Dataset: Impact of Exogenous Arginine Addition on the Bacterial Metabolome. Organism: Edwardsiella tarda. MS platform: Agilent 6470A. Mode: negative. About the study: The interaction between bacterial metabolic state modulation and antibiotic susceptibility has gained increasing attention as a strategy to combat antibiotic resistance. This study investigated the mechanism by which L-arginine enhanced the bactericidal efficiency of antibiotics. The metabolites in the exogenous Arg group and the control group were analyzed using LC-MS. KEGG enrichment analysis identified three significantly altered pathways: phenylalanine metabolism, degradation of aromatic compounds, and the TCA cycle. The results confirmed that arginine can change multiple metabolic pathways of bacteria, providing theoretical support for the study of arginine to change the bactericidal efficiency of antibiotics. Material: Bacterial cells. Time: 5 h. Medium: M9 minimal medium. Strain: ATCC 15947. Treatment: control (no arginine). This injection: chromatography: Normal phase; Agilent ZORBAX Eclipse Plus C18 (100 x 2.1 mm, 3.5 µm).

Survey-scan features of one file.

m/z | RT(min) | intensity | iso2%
556.2888 | 8.14 | 4.1e6 | 6
129.9745 | 8.14 | 1.4e6 | -
540.2942 | 8.14 | 5.1e5 | -
415.1282 | 8.16 | 1.0e6 | -
597.1673 | 8.16 | 9.1e5 | -
112.9896 | 8.16 | 5.4e5 | -
529.1792 | 8.17 | 1.9e6 | -
496.2675 | 8.18 | 2.8e6 | -
481.2688 | 8.18 | 1.0e6 | -
448.2450 | 8.19 | 1.3e6 | -
271.2274 | 8.19 | 1.0e6 | -
485.2647 | 8.19 | 8.3e5 | -
832.1716 | 8.19 | 6.8e5 | -
696.1967 | 8.20 | 2.9e6 | -
764.1852 | 8.20 | 1.5e6 | -
622.1914 | 8.20 | 1.3e6 | -
550.1917 | 8.20 | 1.0e6 | -
840.4418 | 8.20 | 7.4e5 | -
690.1800 | 8.20 | 6.4e5 | -
482.2043 | 8.21 | 3.7e6 | 28
554.2036 | 8.21 | 2.2e6 | -
562.2278 | 8.21 | 7.7e5 | -
818.4594 | 8.22 | 2.1e6 | -
1007.4586 | 8.22 | 1.7e6 | -
578.1792 | 8.22 | 1.3e6 | -
123.0584 | 8.22 | 9.7e5 | -
265.1307 | 8.22 | 9.0e5 | -
1075.4462 | 8.22 | 8.0e5 | -
115.9216 | 8.22 | 7.7e5 | -
1386.7079 | 8.22 | 7.5e5 | -
1318.7203 | 8.23 | 2.5e6 | 20
489.2725 | 8.23 | 1.2e6 | -
635.2597 | 8.23 | 7.7e5 | -
100.9246 | 8.23 | 6.5e5 | -
558.2118 | 8.23 | 5.7e5 | -
102.9306 | 8.23 | 5.2e5 | -
347.1700 | 8.23 | 5.0e5 | -
140.0104 | 8.24 | 9.3e5 | -
106.3159 | 8.24 | 8.1e5 | -
106.5647 | 8.24 | 5.8e5 | -
1296.7382 | 8.24 | 5.0e6 | 25
196.0369 | 8.24 | 3.1e6 | -
224.7567 | 8.24 | 1.2e6 | -
115.8961 | 8.24 | 5.4e5 | -
296.9968 | 8.24 | 4.9e5 | -
873.4904 | 8.25 | 3.2e6 | -
106.3146 | 8.25 | 2.7e6 | -
212.3752 | 8.25 | 2.0e6 | -
423.6741 | 8.25 | 1.7e6 | -
212.3816 | 8.25 | 9.3e5 | -
224.7619 | 8.25 | 8.4e5 | -
212.6263 | 8.25 | 8.0e5 | -
1025.5859 | 8.25 | 6.7e5 | -
212.6318 | 8.25 | 5.9e5 | -
141.6407 | 8.25 | 5.0e5 | -
145.6517 | 8.25 | 5.0e5 | -
425.0935 | 8.25 | 4.0e6 | -
522.1773 | 8.25 | 1.6e6 | -
134.8932 | 8.25 | 1.3e6 | -
106.5627 | 8.25 | 1.0e6 | -
209.1902 | 8.25 | 5.7e5 | -
423.6683 | 8.26 | 1.9e6 | -
422.6404 | 8.26 | 1.8e6 | -
427.8833 | 8.26 | 1.4e6 | -
228.2279 | 8.26 | 7.0e5 | -
466.2549 | 8.27 | 1.9e6 | -
1012.5587 | 8.27 | 1.5e6 | -
423.9200 | 8.27 | 1.0e6 | -
582.2782 | 8.27 | 9.1e5 | -
215.0511 | 8.27 | 6.7e5 | -
243.1957 | 8.27 | 4.1e6 | -
498.2835 | 8.27 | 2.9e6 | -
509.2215 | 8.27 | 1.7e6 | -
152.9946 | 8.27 | 9.9e5 | -
861.5020 | 8.27 | 9.8e5 | -
636.2559 | 8.27 | 8.6e5 | -
130.9277 | 8.27 | 6.5e5 | -
608.2952 | 8.28 | 9.1e5 | -
1436.8089 | 8.28 | 5.7e5 | -
1013.5626 | 8.29 | 5.7e5 | -
558.2119 | 8.29 | 5.5e5 | -
130.9150 | 8.29 | 5.0e5 | -
1011.5554 | 8.29 | 3.0e6 | -
1033.5361 | 8.29 | 1.5e6 | -
537.2940 | 8.29 | 1.2e6 | -
439.2641 | 8.29 | 1.2e6 | -
480.2730 | 8.29 | 1.0e6 | -
483.2073 | 8.29 | 8.4e5 | -
529.3026 | 8.29 | 7.2e5 | -
311.2009 | 8.29 | 4.8e5 | -
484.2003 | 8.30 | 1.0e6 | -
1075.4456 | 8.30 | 7.8e5 | -
1037.5721 | 8.30 | 6.5e5 | -
586.5632 | 8.30 | 5.6e5 | -
561.2246 | 8.31 | 3.6e6 | -
696.1966 | 8.31 | 3.1e6 | -
622.1909 | 8.31 | 1.3e6 | -
764.1851 | 8.31 | 1.3e6 | -
146.5749 | 8.31 | 1.2e6 | -
504.2344 | 8.31 | 9.0e5 | -
311.1835 | 8.31 | 6.7e5 | -
485.2650 | 8.31 | 6.5e5 | -
467.2397 | 8.31 | 5.8e5 | -
140.0339 | 8.31 | 5.2e5 | -
654.2870 | 8.31 | 3.6e6 | -
550.1919 | 8.31 | 8.6e5 | -
690.1803 | 8.31 | 7.1e5 | -
832.1716 | 8.31 | 6.5e5 | -
367.1887 | 8.31 | 5.2e5 | -
900.1620 | 8.31 | 5.2e5 | -
500.2381 | 8.31 | 4.8e5 | -
722.2747 | 8.32 | 7.2e5 | -
477.2729 | 8.33 | 1.4e6 | -
680.3026 | 8.33 | 1.3e6 | -
416.3379 | 8.33 | 8.5e5 | -
543.3189 | 8.33 | 8.5e5 | -
505.2184 | 8.33 | 8.0e5 | -
452.9222 | 8.34 | 3.5e6 | -
144.9221 | 8.34 | 2.8e6 | -
446.9045 | 8.34 | 1.3e6 | -
221.9460 | 8.34 | 1.3e6 | -
544.2654 | 8.34 | 1.1e6 | -
539.2725 | 8.34 | 1.0e6 | -
514.8926 | 8.34 | 8.8e5 | -
656.8845 | 8.34 | 7.2e5 | -
526.2779 | 8.34 | 6.9e5 | -
226.1886 | 8.34 | 6.5e5 | -
173.9250 | 8.34 | 6.2e5 | -
294.9527 | 8.34 | 5.6e5 | -
597.1671 | 8.34 | 5.6e5 | -
182.9873 | 8.34 | 5.2e5 | -
115.9233 | 8.34 | 4.8e5 | -
310.9304 | 8.35 | 2.3e6 | -
520.9084 | 8.35 | 2.1e6 | -
378.9174 | 8.35 | 2.1e6 | -
158.9773 | 8.35 | 1.7e6 | -
129.9744 | 8.35 | 1.6e6 | -
529.1793 | 8.35 | 1.1e6 | -
540.2943 | 8.35 | 9.9e5 | -
102.9554 | 8.35 | 9.1e5 | -
306.9184 | 8.35 | 7.4e5 | -
238.9310 | 8.35 | 6.6e5 | -
582.8799 | 8.35 | 5.5e5 | -
362.9403 | 8.35 | 5.4e5 | -
132.8665 | 8.35 | 4.9e5 | -
242.9428 | 8.36 | 3.7e6 | -
198.9306 | 8.36 | 1.5e6 | -
226.9652 | 8.36 | 1.1e6 | -
271.2273 | 8.36 | 8.4e5 | -
160.9755 | 8.37 | 1.3e6 | -
178.9621 | 8.37 | 8.7e5 | -
582.3044 | 8.38 | 3.1e6 | -
607.1846 | 8.38 | 8.0e5 | -
492.2695 | 8.38 | 7.3e5 | -
552.2922 | 8.38 | 6.9e5 | -
395.2420 | 8.38 | 5.9e5 | -
579.2691 | 8.38 | 5.6e5 | -
481.2678 | 8.39 | 1.7e6 | -
482.2043 | 8.40 | 3.1e6 | -
554.2727 | 8.40 | 1.4e6 | -
427.8851 | 8.40 | 7.8e5 | -
475.2552 | 8.40 | 5.9e5 | -
554.2036 | 8.41 | 1.8e6 | -
101.9324 | 8.41 | 1.7e6 | -
1007.4590 | 8.41 | 1.4e6 | -
519.2507 | 8.41 | 1.2e6 | -
424.4236 | 8.41 | 9.9e5 | -
123.0584 | 8.41 | 8.6e5 | -
507.2834 | 8.41 | 7.2e5 | -
508.1980 | 8.41 | 5.8e5 | -
130.9704 | 8.41 | 5.6e5 | -
293.1783 | 8.41 | 5.2e5 | -
492.4353 | 8.41 | 5.0e5 | -
132.9470 | 8.41 | 4.9e5 | -
939.4709 | 8.42 | 3.7e6 | 16
522.2834 | 8.42 | 2.4e6 | -
578.1791 | 8.42 | 1.1e6 | -
818.4596 | 8.42 | 1.0e6 | -
1318.7209 | 8.42 | 1.4e6 | -
509.2217 | 8.42 | 1.4e6 | -
1296.7376 | 8.43 | 2.8e6 | 30
118.9293 | 8.44 | 6.6e5 | -
134.8932 | 8.44 | 2.3e6 | -
489.2721 | 8.44 | 2.3e6 | -
140.0103 | 8.44 | 1.2e6 | -
563.3082 | 8.44 | 7.8e5 | -
117.9349 | 8.44 | 5.5e5 | -
425.0919 | 8.45 | 4.8e6 | -
212.3751 | 8.45 | 2.5e6 | -
849.0556 | 8.45 | 1.3e6 | -
212.6264 | 8.45 | 1.2e6 | -
212.3816 | 8.45 | 1.1e6 | -
849.9720 | 8.45 | 9.1e5 | -
649.2774 | 8.45 | 9.0e5 | -
426.4202 | 8.45 | 8.2e5 | -
141.6406 | 8.45 | 6.2e5 | -
251.0768 | 8.45 | 4.9e5 | -
106.3145 | 8.45 | 3.1e6 | -
425.2920 | 8.45 | 3.1e6 | -
522.1770 | 8.45 | 2.6e6 | -
422.6381 | 8.45 | 2.4e6 | -
424.5667 | 8.45 | 1.3e6 | -
106.5627 | 8.45 | 1.1e6 | -
421.6603 | 8.46 | 3.6e6 | -
224.7606 | 8.46 | 1.7e6 | -
109.2420 | 8.46 | 1.5e6 | -
510.2819 | 8.46 | 1.1e6 | -
106.5647 | 8.46 | 8.0e5 | -
214.0476 | 8.47 | 4.4e6 | -
466.2556 | 8.47 | 2.8e6 | -
427.8855 | 8.47 | 2.0e6 | -
106.3158 | 8.47 | 1.3e6 | -
454.1467 | 8.47 | 1.2e6 | -
863.5174 | 8.47 | 9.6e5 | -
447.4192 | 8.47 | 3.6e6 | -
510.2453 | 8.47 | 1.9e6 | -
515.2882 | 8.47 | 9.4e5 | -
453.1335 | 8.48 | 3.1e6 | -
109.2419 | 8.48 | 1.9e6 | -
218.8793 | 8.48 | 1.2e6 | -
106.0678 | 8.48 | 1.2e6 | -
458.1606 | 8.48 | 9.6e5 | -
113.0668 | 8.48 | 7.9e5 | -
114.0631 | 8.48 | 6.4e5 | -
112.8162 | 8.49 | 4.2e6 | -
880.4957 | 8.49 | 3.9e6 | -
451.0962 | 8.49 | 2.0e6 | -
425.1001 | 8.49 | 1.8e6 | -
1322.7532 | 8.49 | 1.6e6 | -
113.8125 | 8.49 | 1.6e6 | -
112.8187 | 8.49 | 1.5e6 | -
224.7563 | 8.49 | 1.4e6 | -
100.1710 | 8.49 | 1.0e6 | -
548.1930 | 8.49 | 8.7e5 | -
136.8903 | 8.49 | 8.0e5 | -
1037.5709 | 8.49 | 7.8e5 | -
218.8849 | 8.49 | 7.5e5 | -
109.3731 | 8.49 | 5.3e5 | -
508.2671 | 8.50 | 5.0e6 | -
468.2708 | 8.50 | 1.6e6 | -
492.2713 | 8.50 | 1.4e6 | -
1352.7993 | 8.50 | 1.4e6 | -
608.2940 | 8.50 | 1.0e6 | -
424.4304 | 8.50 | 9.4e5 | -
113.8100 | 8.51 | 4.4e6 | -
906.5128 | 8.51 | 3.2e6 | -
524.2988 | 8.51 | 2.3e6 | -
223.0274 | 8.51 | 5.9e5 | -
113.0689 | 8.51 | 4.8e5 | -
923.5152 | 8.52 | 4.2e6 | -
480.2725 | 8.52 | 1.8e6 | -
965.4864 | 8.52 | 1.3e6 | -
535.2395 | 8.52 | 1.1e6 | -
114.0608 | 8.52 | 1.0e6 | -
482.2037 | 8.52 | 9.9e5 | -
113.8139 | 8.52 | 7.6e5 | -
1348.7669 | 8.52 | 7.5e5 | -
538.2769 | 8.52 | 7.4e5 | -
512.7893 | 8.52 | 6.1e5 | -
1064.5888 | 8.52 | 5.7e5 | -
902.4828 | 8.52 | 5.1e5 | -
520.2532 | 8.53 | 2.1e6 | -
580.2196 | 8.53 | 8.8e5 | -
991.5027 | 8.53 | 8.6e5 | -
452.3526 | 8.53 | 7.8e5 | -
928.4951 | 8.53 | 7.2e5 | -
153.0787 | 8.53 | 6.3e5 | -
308.9973 | 8.53 | 5.0e5 | -
508.2202 | 8.54 | 1.3e6 | -
543.3196 | 8.54 | 1.1e6 | -
509.2228 | 8.54 | 9.5e5 | -
506.2862 | 8.54 | 8.0e5 | -
554.2027 | 8.54 | 6.4e5 | -
629.2113 | 8.54 | 5.6e5 | -
449.0431 | 8.54 | 4.9e5 | -
561.2253 | 8.55 | 1.2e6 | -
506.2502 | 8.55 | 9.4e5 | -
636.2558 | 8.55 | 8.1e5 | -
696.1956 | 8.55 | 7.4e5 | -
569.3359 | 8.55 | 5.7e5 | -
341.0035 | 8.55 | 5.1e5 | -
680.3026 | 8.55 | 1.9e6 | -
544.2649 | 8.55 | 1.4e6 | -
233.1576 | 8.55 | 1.2e6 | -
496.2677 | 8.55 | 1.2e6 | -
591.2158 | 8.55 | 1.1e6 | -
269.2119 | 8.55 | 6.8e5 | -
115.9422 | 8.55 | 5.6e5 | -
113.0066 | 8.55 | 5.2e5 | -
140.0339 | 8.55 | 5.0e5 | -
503.2881 | 8.56 | 8.2e5 | -
552.2940 | 8.56 | 6.3e5 | -
271.2274 | 8.56 | 6.3e5 | -
173.9250 | 8.56 | 5.7e5 | -
467.2397 | 8.56 | 5.4e5 | -
241.2166 | 8.57 | 1.4e6 | -
221.9460 | 8.57 | 8.2e5 | -
384.9346 | 8.58 | 4.9e6 | -
144.9221 | 8.58 | 2.7e6 | -
520.9095 | 8.58 | 2.3e6 | -
310.9304 | 8.58 | 2.0e6 | -
198.9306 | 8.58 | 1.3e6 | -
535.2781 | 8.58 | 1.2e6 | -
446.9059 | 8.58 | 1.1e6 | -
299.2583 | 8.58 | 1.1e6 | -
126.0295 | 8.58 | 1.0e6 | -
514.8917 | 8.58 | 9.8e5 | -
566.3102 | 8.58 | 8.0e5 | -
102.9554 | 8.58 | 7.3e5 | -
569.2727 | 8.58 | 6.5e5 | -
182.9872 | 8.58 | 5.3e5 | -
267.1574 | 8.58 | 5.3e5 | -
242.9428 | 8.59 | 3.5e6 | -
452.9217 | 8.59 | 3.2e6 | -
158.9773 | 8.59 | 1.8e6 | 67
378.9177 | 8.59 | 1.7e6 | -
483.2358 | 8.59 | 9.3e5 | -
494.2533 | 8.59 | 6.9e5 | -
294.9526 | 8.59 | 6.0e5 | -
306.9185 | 8.59 | 6.0e5 | -
554.2721 | 8.60 | 2.2e6 | -
588.8973 | 8.60 | 1.3e6 | -
226.9651 | 8.60 | 1.2e6 | -
607.1843 | 8.60 | 1.2e6 | -
582.8791 | 8.60 | 6.3e5 | -
449.1917 | 8.61 | 1.8e6 | -
579.2672 | 8.61 | 8.3e5 | -
656.8848 | 8.61 | 7.6e5 | -
112.9618 | 8.61 | 5.5e5 | -
152.9945 | 8.62 | 3.6e6 | -
522.2824 | 8.62 | 3.5e6 | -
129.9744 | 8.62 | 1.8e6 | -
507.2833 | 8.62 | 1.1e6 | -
178.9621 | 8.62 | 8.1e5 | -
580.2889 | 8.62 | 6.7e5 | -
654.2249 | 8.64 | 4.2e6 | -
722.2133 | 8.64 | 1.5e6 | -
790.2011 | 8.64 | 8.5e5 | -
117.9349 | 8.64 | 7.1e5 | -
475.2610 | 8.64 | 6.2e5 | -
539.2737 | 8.64 | 5.5e5 | -
604.1969 | 8.65 | 8.1e5 | -
115.9418 | 8.65 | 6.9e5 | -
129.5623 | 8.65 | 6.5e5 | -
648.2081 | 8.65 | 5.9e5 | -
465.2791 | 8.65 | 5.6e5 | -
132.9411 | 8.66 | 1.9e6 | -
992.5060 | 8.66 | 1.4e6 | -
117.9177 | 8.66 | 1.3e6 | -
580.2207 | 8.66 | 1.3e6 | -
521.2709 | 8.66 | 9.5e5 | -
116.9503 | 8.66 | 4.9e5 | -
508.2191 | 8.66 | 2.2e6 | -
832.4740 | 8.66 | 2.1e6 | -
515.2891 | 8.67 | 1.7e6 | -
450.6200 | 8.67 | 9.7e5 | -
1397.7701 | 8.67 | 7.4e5 | -
130.9699 | 8.67 | 6.5e5 | -
875.5167 | 8.68 | 2.2e6 | -
137.5469 | 8.68 | 5.3e5 | -
196.0369 | 8.69 | 4.7e6 | -
100.2824 | 8.69 | 2.8e6 | -
1374.7844 | 8.69 | 2.6e6 | -
134.8932 | 8.69 | 2.6e6 | -
225.3830 | 8.69 | 1.9e6 | -
450.8867 | 8.69 | 1.3e6 | -
113.0666 | 8.69 | 1.3e6 | -
450.6090 | 8.69 | 9.0e5 | -
565.2882 | 8.69 | 8.9e5 | -
225.3900 | 8.69 | 8.7e5 | -
225.6342 | 8.69 | 8.5e5 | -
136.8903 | 8.69 | 8.4e5 | -
130.9164 | 8.69 | 6.3e5 | -
140.0104 | 8.69 | 5.8e5 | -
112.8188 | 8.69 | 3.8e6 | -
451.3116 | 8.69 | 3.4e6 | -
451.4340 | 8.69 | 3.3e6 | -
889.5319 | 8.69 | 1.8e6 | -
241.2165 | 8.69 | 1.7e6 | -
901.0330 | 8.69 | 8.3e5 | -
524.2979 | 8.70 | 4.4e6 | -
454.1439 | 8.70 | 3.1e6 | -
448.4135 | 8.70 | 3.0e6 | -
548.1943 | 8.70 | 2.1e6 | -
214.0477 | 8.70 | 2.0e6 | -
649.2761 | 8.70 | 1.1e6 | -
452.4492 | 8.70 | 8.9e5 | -
100.3940 | 8.70 | 6.3e5 | -
492.2697 | 8.71 | 2.8e6 | -
249.1486 | 8.71 | 1.9e6 | -
449.6311 | 8.71 | 1.3e6 | -
224.7618 | 8.71 | 1.2e6 | -
1396.7655 | 8.71 | 7.4e5 | -
239.2007 | 8.71 | 6.5e5 | -
494.2900 | 8.72 | 1.7e6 | -
116.3443 | 8.72 | 9.9e5 | -
112.8202 | 8.72 | 9.1e5 | -
113.1864 | 8.72 | 6.2e5 | -
467.2582 | 8.72 | 3.6e6 | -
506.2884 | 8.72 | 1.6e6 | -
